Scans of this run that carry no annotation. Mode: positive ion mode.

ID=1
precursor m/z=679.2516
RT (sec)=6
     Ion m/z    rel. int.
     285.070        0.011
     337.105        0.480
     338.106        0.098
     339.108        0.015
     365.137        1.000
     366.085        0.010
     366.140        0.217
     367.143        0.029
     391.090        0.017
     622.017        0.012
END

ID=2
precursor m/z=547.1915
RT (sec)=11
     Ion m/z    rel. int.
     149.060        0.011
     233.080        0.139
     267.051        0.014
     285.064        0.014
     337.105        1.000
     338.109        0.179
     339.113        0.037
END

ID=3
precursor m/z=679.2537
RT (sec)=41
     Ion m/z    rel. int.
     163.074        0.015
     243.101        0.014
     337.105        0.521
     338.108        0.123
     365.137        1.000
     366.140        0.173
     367.146        0.025
     391.089        0.011
END

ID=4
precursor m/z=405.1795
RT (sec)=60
     Ion m/z    rel. int.
     143.107        0.032
     145.020        0.016
     149.062        0.037
     163.076        0.021
     173.048        0.032
     177.044        0.020
     180.091        0.018
     181.053        0.056
     199.065        0.394
     217.075        1.000
     218.079        0.079
     227.063        0.064
     228.062        0.017
     235.085        0.273
     236.092        0.038
     237.080        0.027
     245.070        0.618
     246.075        0.079
     263.052        0.028
     263.082        0.319
     264.083        0.048
     341.164        0.046
END

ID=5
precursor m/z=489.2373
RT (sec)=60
     Ion m/z    rel. int.
     143.106        0.052
     169.020        0.050
     171.086        0.172
     180.091        0.124
     181.052        0.022
     187.028        0.112
     188.031        0.018
     191.064        0.017
     199.063        0.069
     205.038        0.244
     206.042        0.024
     217.076        0.215
     218.077        0.024
     219.074        0.024
     223.049        0.078
     228.062        0.016
     233.080        0.019
     235.082        0.041
     311.118        0.313
     312.119        0.056
     313.130        0.037
     329.128        1.000
     330.132        0.157
     331.139        0.033
     337.106        0.016
END

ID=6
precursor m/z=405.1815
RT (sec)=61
     Ion m/z    rel. int.
     105.033        0.033
     125.093        0.023
     143.107        0.029
     149.058        0.053
     163.075        0.027
     181.055        0.083
     199.065        0.363
     200.070        0.022
     217.076        1.000
     218.078        0.107
     227.059        0.140
     233.077        0.018
     235.087        0.344
     236.089        0.035
     245.071        0.704
     246.074        0.071
     247.078        0.027
     263.080        0.391
     264.087        0.040
     283.129        0.018
     341.169        0.033
     359.170        0.022
END

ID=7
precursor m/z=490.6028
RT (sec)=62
     Ion m/z    rel. int.
     125.097        0.076
     143.107        0.131
     149.062        0.114
     171.088        0.329
     180.090        0.333
     187.028        0.083
     199.064        0.298
     205.039        0.438
     217.075        0.401
     219.069        0.065
     235.087        0.223
     241.041        0.056
     259.085        0.072
     311.117        0.381
     312.127        0.063
     313.125        0.054
     329.128        1.000
     330.134        0.165
     331.142        0.076
     333.124        0.064
     337.103        0.094
     455.984        0.058
END

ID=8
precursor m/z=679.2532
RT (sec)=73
     Ion m/z    rel. int.
     337.106        0.567
     338.109        0.077
     365.017        0.015
     365.059        0.017
     365.137        1.000
     365.202        0.011
     366.140        0.227
     367.141        0.033
     391.081        0.019
END

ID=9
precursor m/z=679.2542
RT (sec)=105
     Ion m/z    rel. int.
     337.106        0.504
     338.109        0.086
     339.109        0.016
     365.138        1.000
     366.141        0.228
     367.144        0.034
     622.026        0.011
END

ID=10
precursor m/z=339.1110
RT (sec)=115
     Ion m/z    rel. int.
     105.034        0.420
     163.076        0.299
     217.040        0.072
     235.047        0.042
     337.106        1.000
END

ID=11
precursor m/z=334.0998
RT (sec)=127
     Ion m/z    rel. int.
     105.034        0.276
     106.037        0.029
     149.061        1.000
     150.064        0.119
     215.026        0.017
END

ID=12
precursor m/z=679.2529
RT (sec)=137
     Ion m/z    rel. int.
     337.040        0.012
     337.105        0.533
     338.054        0.012
     338.110        0.097
     339.110        0.012
     365.137        1.000
     366.141        0.234
     367.147        0.037
     391.090        0.013
END

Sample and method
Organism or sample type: Homo sapiens
MS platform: maXis
Preparation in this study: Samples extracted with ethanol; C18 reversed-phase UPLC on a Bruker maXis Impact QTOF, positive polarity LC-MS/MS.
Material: oral cavity swab
Clinical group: healthy late preterm infant
Method: C18 RP-UPLC maXis Impact positive mode
Tags: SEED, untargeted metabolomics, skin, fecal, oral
